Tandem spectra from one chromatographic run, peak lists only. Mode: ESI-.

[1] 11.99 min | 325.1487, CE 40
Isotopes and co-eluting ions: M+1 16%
mz <- c(325.1472, 183.0125, 274.7896, 302.2928)
intensity <- c(100, 36, 11, 11)

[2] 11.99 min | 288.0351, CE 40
mz <- c(288.0349, 142.9252, 286.4797, 59.0138)
intensity <- c(100, 32, 15, 15)

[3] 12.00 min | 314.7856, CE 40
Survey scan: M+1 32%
mz <- c(116.9292, 314.7844, 114.9350, 58.0078)
intensity <- c(100, 70, 38, 21)

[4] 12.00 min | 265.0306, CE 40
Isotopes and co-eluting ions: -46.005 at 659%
mz <- c(133.0095, 265.0321, 221.0239, 131.0140, 142.9256, 247.0213, 186.8826, 52.0620, 73.0718)
intensity <- c(100, 32, 27, 16, 14, 11, 6, 5, 5)

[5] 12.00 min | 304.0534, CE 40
mz <- c(173.0277, 174.0246, 286.0423, 287.0387, 130.0180, 116.9287, 172.8316)
intensity <- c(100, 83, 78, 71, 46, 43, 36)

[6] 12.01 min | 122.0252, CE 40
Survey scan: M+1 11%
mz <- c(94.0302, 122.0252, 66.0351, 62.0946)
intensity <- c(100, 74, 34, 14)

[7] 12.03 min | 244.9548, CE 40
mz <- c(142.9254, 244.9552, 143.9256)
intensity <- c(100, 49, 9)

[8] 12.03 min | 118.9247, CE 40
mz <- c(118.9247, 101.9243, 99.9262)
intensity <- c(100, 5, 2)

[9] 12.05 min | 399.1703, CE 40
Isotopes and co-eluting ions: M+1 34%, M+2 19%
mz <- c(154.9481, 172.9580, 302.2899, 399.1684, 379.0766, 87.9971)
intensity <- c(100, 12, 11, 10, 8, 7)

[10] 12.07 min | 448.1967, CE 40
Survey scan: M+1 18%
mz <- c(59.0140, 302.3016, 388.7135, 141.0387)
intensity <- c(100, 70, 30, 26)

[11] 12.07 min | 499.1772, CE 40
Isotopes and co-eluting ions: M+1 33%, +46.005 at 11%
mz <- c(499.1776, 302.2899, 189.2677, 262.4875, 51.6300, 52.1730, 64.2477, 65.4202)
intensity <- c(100, 17, 16, 15, 15, 14, 13, 12)

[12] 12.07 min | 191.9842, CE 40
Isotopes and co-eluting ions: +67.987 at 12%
mz <- c(59.0141, 107.9267, 128.0389, 185.9407)
intensity <- c(100, 7, 5, 4)

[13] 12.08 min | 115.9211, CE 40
mz <- c(115.9210, 99.9261)
intensity <- c(100, 40)

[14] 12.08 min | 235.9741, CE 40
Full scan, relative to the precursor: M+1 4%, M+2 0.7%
mz <- c(59.0140, 191.9844, 235.9742)
intensity <- c(100, 8, 5)

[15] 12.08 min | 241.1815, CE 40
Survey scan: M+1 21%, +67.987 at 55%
mz <- c(241.1819, 141.9290, 59.0140, 139.9344, 140.9305, 107.1472)
intensity <- c(100, 21, 21, 6, 5, 4)

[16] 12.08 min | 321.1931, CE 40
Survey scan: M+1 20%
mz <- c(321.1927, 303.1826, 76.9703, 94.9811, 150.9897, 142.9254, 302.2750, 287.1541, 152.9687, 80.9683, 305.1623, 283.7975, 273.0110)
intensity <- c(100, 40, 40, 13, 8, 8, 8, 5, 4, 4, 4, 4, 3)

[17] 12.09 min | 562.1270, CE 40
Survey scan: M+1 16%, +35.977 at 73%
mz <- c(107.9265, 203.9989, 217.8697, 297.3683, 395.7934)
intensity <- c(100, 61, 60, 58, 52)

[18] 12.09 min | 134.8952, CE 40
mz <- c(134.8951, 99.9262)
intensity <- c(100, 5)

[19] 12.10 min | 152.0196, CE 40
mz <- c(132.0131, 133.0098, 152.0204)
intensity <- c(100, 38, 12)

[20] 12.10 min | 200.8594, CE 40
mz <- c(99.9261, 200.8597)
intensity <- c(100, 70)

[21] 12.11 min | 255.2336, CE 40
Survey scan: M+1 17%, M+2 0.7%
mz <- c(255.2337, 101.1402)
intensity <- c(100, 1)

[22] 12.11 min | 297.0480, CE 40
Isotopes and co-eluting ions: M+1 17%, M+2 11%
mz <- c(297.0474, 149.0100, 264.9861, 107.0924, 119.1426, 140.0653)
intensity <- c(100, 55, 30, 13, 13, 12)

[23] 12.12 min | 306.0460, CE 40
mz <- c(174.0247, 288.0358, 175.0213, 306.0447, 131.0138, 130.0175, 244.0304, 289.0310, 259.9419, 302.2815)
intensity <- c(100, 98, 79, 35, 26, 20, 12, 12, 11, 11)

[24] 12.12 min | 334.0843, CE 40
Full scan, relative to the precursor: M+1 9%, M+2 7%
mz <- c(157.1240, 59.0140, 334.0828, 77.4943, 131.7020, 124.6442)
intensity <- c(100, 48, 47, 12, 11, 10)

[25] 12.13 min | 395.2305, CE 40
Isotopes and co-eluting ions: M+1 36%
mz <- c(59.0139, 101.1367, 299.3074, 59.9678, 142.0966, 333.8915)
intensity <- c(100, 78, 70, 69, 63, 62)

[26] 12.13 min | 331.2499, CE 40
mz <- c(142.9252, 331.2480, 141.9293, 215.1285, 260.1068)
intensity <- c(100, 98, 22, 18, 14)

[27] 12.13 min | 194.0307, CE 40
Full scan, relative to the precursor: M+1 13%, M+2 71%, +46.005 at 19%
mz <- c(59.0140, 176.8955, 130.0178, 178.0069)
intensity <- c(100, 66, 48, 37)

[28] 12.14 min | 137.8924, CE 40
mz <- c(137.8923, 123.6674, 58.5437, 94.6023, 58.6211, 60.3634)
intensity <- c(100, 14, 13, 11, 10, 10)

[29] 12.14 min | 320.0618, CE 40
mz <- c(142.9257, 146.8222)
intensity <- c(100, 84)

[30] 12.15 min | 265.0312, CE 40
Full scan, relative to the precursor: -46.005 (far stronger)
mz <- c(133.0095, 221.0253, 265.0322, 131.0141, 142.9259, 247.0213, 226.9798, 113.1490, 234.7547, 131.9829)
intensity <- c(100, 25, 24, 22, 13, 7, 7, 6, 6, 6)

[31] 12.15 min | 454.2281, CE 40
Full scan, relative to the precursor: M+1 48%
mz <- c(454.2253, 422.2004, 140.9657, 63.9331, 220.9065, 72.0779, 303.7869)
intensity <- c(100, 93, 49, 41, 41, 41, 37)

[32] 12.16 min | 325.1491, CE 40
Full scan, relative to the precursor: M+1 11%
mz <- c(325.1471, 183.0124, 129.9010, 151.1403, 130.1494)
intensity <- c(100, 55, 10, 10, 9)

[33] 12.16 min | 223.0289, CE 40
mz <- c(223.0293, 74.9910, 149.0100, 166.0639, 195.1390, 93.0017, 206.9981, 179.0130, 151.0410, 89.0026, 143.1226)
intensity <- c(100, 13, 12, 7, 7, 5, 4, 3, 3, 3, 2)

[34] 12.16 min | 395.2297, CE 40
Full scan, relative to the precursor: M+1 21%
mz <- c(59.0141, 371.3275, 81.0322, 187.0103, 381.0260, 359.4182, 97.0192)
intensity <- c(100, 74, 69, 66, 63, 60, 59)

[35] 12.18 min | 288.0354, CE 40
mz <- c(288.0359, 142.9251, 267.8285)
intensity <- c(100, 43, 17)

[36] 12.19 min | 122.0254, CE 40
mz <- c(94.0301, 122.0253, 66.0349)
intensity <- c(100, 64, 27)

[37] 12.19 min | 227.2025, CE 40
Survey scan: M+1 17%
mz <- c(227.2016, 139.9347)
intensity <- c(100, 13)

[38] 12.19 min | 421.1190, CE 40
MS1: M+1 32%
mz <- c(421.1160, 237.8691, 131.0425, 90.2115, 95.1887)
intensity <- c(100, 43, 28, 28, 25)

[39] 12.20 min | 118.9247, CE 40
mz <- c(118.9247, 101.9244, 99.9261, 101.9307, 102.9298, 54.0189, 100.9255)
intensity <- c(100, 5, 2, 1, 1, 1, 1)

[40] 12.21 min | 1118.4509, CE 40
mz <- c(302.3121, 302.2700, 1091.6312, 208.1083, 678.1845, 91.1220, 90.1133, 115.9816)
intensity <- c(100, 78, 49, 46, 41, 36, 36, 34)

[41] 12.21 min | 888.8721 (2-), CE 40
mz <- c(127.0522, 128.0359, 208.1103, 180.0786, 224.1047, 226.1199, 198.0903, 222.1251, 129.0676, 151.0884, 952.8415, 209.0946, 212.1055, 1031.4574)
intensity <- c(100, 85, 76, 65, 52, 45, 36, 33, 33, 29, 29, 29, 28, 27)

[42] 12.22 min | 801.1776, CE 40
mz <- c(96.0091, 128.0358, 208.1094, 129.0672, 127.0518, 110.0252, 109.0412, 153.0309, 224.1029, 180.1152, 302.2957, 82.0301, 87.0568, 167.0465)
intensity <- c(100, 98, 95, 70, 64, 60, 57, 55, 52, 49, 45, 44, 40, 32)

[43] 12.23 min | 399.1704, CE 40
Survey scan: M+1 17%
mz <- c(154.9479, 302.2982, 399.1701, 244.8423, 149.1269, 52.0344, 173.8466, 172.9566)
intensity <- c(100, 30, 11, 6, 6, 6, 5, 5)

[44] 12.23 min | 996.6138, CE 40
mz <- c(128.0352, 302.2914, 127.0517, 96.0096, 109.0408, 983.2805, 87.0567, 208.1093, 811.8552, 315.1773, 129.0676, 850.4439)
intensity <- c(100, 95, 77, 75, 70, 65, 61, 60, 58, 54, 53, 51)

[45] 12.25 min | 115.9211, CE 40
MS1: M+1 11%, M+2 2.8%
mz <- c(115.9210, 99.9261)
intensity <- c(100, 41)

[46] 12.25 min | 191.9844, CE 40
mz <- c(59.0141, 107.9264, 95.9005, 149.1251)
intensity <- c(100, 5, 4, 4)

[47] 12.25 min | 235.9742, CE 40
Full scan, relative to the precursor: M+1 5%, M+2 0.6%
mz <- c(59.0140, 191.9845, 235.9741)
intensity <- c(100, 8, 5)

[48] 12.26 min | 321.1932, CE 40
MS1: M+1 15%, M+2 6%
mz <- c(321.1930, 76.9703, 303.1821, 302.2958, 94.9808, 150.9894, 305.1608, 287.1521, 142.9253, 134.9944, 74.9911, 152.9689, 175.0210, 80.9656)
intensity <- c(100, 46, 43, 11, 11, 10, 7, 7, 6, 6, 5, 4, 4, 4)

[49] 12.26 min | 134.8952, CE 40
mz <- c(134.8951, 99.9265, 117.9194)
intensity <- c(100, 6, 2)

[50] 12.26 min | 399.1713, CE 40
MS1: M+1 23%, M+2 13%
mz <- c(154.9479, 399.1698, 172.9581, 149.1240, 381.1620, 101.1337, 52.9154)
intensity <- c(100, 13, 11, 7, 7, 6, 6)

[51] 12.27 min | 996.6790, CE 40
mz <- c(302.3123, 302.2696, 128.0360, 127.0518, 96.0097, 129.0670, 984.6538, 208.1119, 204.8230)
intensity <- c(100, 95, 87, 67, 48, 45, 40, 37, 36)

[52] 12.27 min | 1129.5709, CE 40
mz <- c(96.0095, 302.2715, 302.3129, 127.0517, 208.1105, 128.0357, 222.1251, 975.6825, 124.0410, 575.3742, 900.0746, 1092.8524, 82.0301, 335.1734)
intensity <- c(100, 100, 90, 89, 67, 61, 52, 51, 49, 45, 45, 44, 43, 41)

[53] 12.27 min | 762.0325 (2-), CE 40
mz <- c(128.0360, 127.0517, 208.1098, 224.1053, 110.0249, 180.0776, 109.0409, 181.0979, 222.1262, 802.8813, 198.0903, 844.9080, 153.0313, 624.5445)
intensity <- c(100, 83, 82, 71, 63, 46, 45, 40, 39, 38, 37, 36, 34, 33)

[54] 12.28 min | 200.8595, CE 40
mz <- c(99.9261, 200.8597, 59.0140)
intensity <- c(100, 68, 5)

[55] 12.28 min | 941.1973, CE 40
mz <- c(128.0359, 127.0534, 542.0331, 774.1209, 158.1143, 107.9507, 390.0497, 382.4543, 436.4810, 172.9618)
intensity <- c(100, 59, 58, 56, 52, 51, 50, 50, 49, 45)

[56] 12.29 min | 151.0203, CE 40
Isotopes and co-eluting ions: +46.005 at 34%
mz <- c(131.0142, 132.0131, 136.0168, 147.8274, 142.9664, 136.0333)
intensity <- c(100, 39, 18, 6, 6, 6)

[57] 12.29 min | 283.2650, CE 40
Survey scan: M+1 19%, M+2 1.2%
mz <- c(283.2651, 283.3394, 283.1918)
intensity <- c(100, 1, 1)

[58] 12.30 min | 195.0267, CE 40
mz <- c(176.8964, 131.0147, 175.0239, 172.9653, 132.0139, 147.8506, 133.0096)
intensity <- c(100, 67, 32, 32, 27, 26, 25)

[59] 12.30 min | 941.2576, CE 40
mz <- c(128.0354, 701.0108, 574.5938, 494.1265, 294.0089, 96.0095, 372.3009)
intensity <- c(100, 92, 84, 83, 80, 72, 71)

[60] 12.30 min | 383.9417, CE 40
mz <- c(59.0141, 235.9731, 135.2202, 177.1890)
intensity <- c(100, 19, 18, 16)

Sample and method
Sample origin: Mus musculus
Mass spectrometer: Thermo Q Exactive HF hybrid Orbitrap
Strain: C57 (wild-type control for Shank3b)
Genotype: wild type
Material: anterior cingulate cortex
This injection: treatment: WT
Title: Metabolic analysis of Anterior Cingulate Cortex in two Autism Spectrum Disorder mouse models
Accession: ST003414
